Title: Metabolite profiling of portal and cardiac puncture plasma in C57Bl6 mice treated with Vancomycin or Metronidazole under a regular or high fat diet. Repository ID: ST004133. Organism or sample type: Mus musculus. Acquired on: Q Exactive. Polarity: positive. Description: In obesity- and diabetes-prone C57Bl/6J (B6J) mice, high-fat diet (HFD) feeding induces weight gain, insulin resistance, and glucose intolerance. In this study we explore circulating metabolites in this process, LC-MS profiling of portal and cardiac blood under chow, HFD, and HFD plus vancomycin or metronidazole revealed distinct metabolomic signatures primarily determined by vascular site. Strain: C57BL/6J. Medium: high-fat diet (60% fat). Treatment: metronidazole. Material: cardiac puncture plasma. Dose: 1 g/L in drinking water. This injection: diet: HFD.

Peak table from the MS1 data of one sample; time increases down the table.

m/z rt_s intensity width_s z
625.513 301 8.0e5 3 -
79.044 301 2.2e5 2 -
112.017 301 2.9e5 3 -
81.025 301 1.7e6 3 -
227.149 301 5.9e5 2 -
623.497 301 4.1e5 2 -
609.933 301 2.0e5 2 -
613.514 302 1.9e5 2 -
99.512 302 2.3e5 1 -
599.499 302 2.3e6 3 1
174.952 302 4.4e5 2 -
131.929 302 3.5e5 2 -
205.056 302 3.2e5 3 -
342.136 302 3.0e5 5 -
256.958 302 2.2e5 1 -
276.014 303 3.6e5 1 -
99.043 303 2.5e5 2 -
219.025 303 3.3e5 3 -
580.411 303 2.7e5 1 2
136.061 303 7.8e5 2 -
117.054 304 8.9e5 6 -
152.056 304 2.7e5 4 -
181.052 304 1.9e6 5 1
136.061 304 1.1e6 3 -
601.515 304 7.3e5 3 1
71.049 304 4.3e5 5 -
551.391 304 3.8e5 2 2
372.033 304 3.1e5 2 -
631.946 304 2.3e5 1 -
603.530 305 2.2e6 3 1
391.099 305 4.4e5 5 -
660.464 305 2.7e5 3 2
226.109 305 6.4e5 4 -
196.955 305 5.2e5 2 -
522.371 305 3.3e5 5 -
269.105 305 3.3e6 6 1
80.027 305 4.5e5 3 -
474.324 305 2.5e5 4 -
302.068 305 2.5e5 2 -
466.172 305 2.0e5 2 -
80.020 306 3.3e6 2 -
168.122 306 2.0e5 5 -
576.502 306 6.3e5 3 -
172.096 306 2.3e5 3 -
263.072 306 2.2e5 5 -
631.444 306 3.8e5 4 -
577.514 306 2.8e5 3 1
240.151 306 2.3e5 6 -
162.075 306 9.8e5 1 -
256.174 306 6.0e5 23 -
202.052 306 3.1e5 4 -
493.350 306 2.5e5 2 -
575.499 307 1.5e6 3 -
307.024 307 3.4e5 6 -
136.061 307 8.2e5 2 -
81.025 307 7.7e5 2 -
80.027 307 3.2e5 8 -
602.926 308 3.2e5 7 -
416.282 308 3.5e5 6 -
711.497 308 2.2e5 5 2
89.506 308 2.0e5 2 -
80.020 309 2.5e6 5 -
74.096 309 2.0e6 7 -
301.202 309 3.2e5 6 -
110.019 309 2.7e6 4 -
219.971 309 1.9e6 11 1
98.511 309 1.5e6 4 -
172.955 309 1.4e6 5 1
178.945 309 1.4e6 10 -
239.147 309 1.4e6 24 -
209.942 309 6.8e5 10 -
602.425 309 3.9e5 7 -
131.929 309 3.4e5 5 -
213.981 309 3.1e5 2 -
328.230 309 3.0e5 8 -
682.979 309 2.5e5 5 -
99.512 309 2.3e5 3 -
211.939 309 2.3e5 4 -
110.521 309 2.2e5 1 -
109.022 309 2.2e5 3 -
573.404 310 4.2e5 8 -
226.127 310 3.6e5 7 -
284.204 311 3.1e5 16 -
74.096 311 2.3e6 3 -
283.173 311 9.8e5 8 -
85.039 311 2.7e5 24 -
358.241 311 2.1e5 6 -
300.199 311 2.3e6 8 -
130.158 311 9.7e5 14 -
305.154 311 2.3e5 6 -
100.075 311 2.3e5 69 -
110.521 311 2.2e5 2 -
573.905 311 3.1e5 5 -
682.477 312 3.1e5 6 1
159.030 312 3.0e5 13 -
83.060 312 9.1e5 49 -
298.112 312 6.7e5 6 -
342.137 312 3.2e5 1 -
166.071 312 2.9e5 6 -
653.457 313 3.8e5 6 2
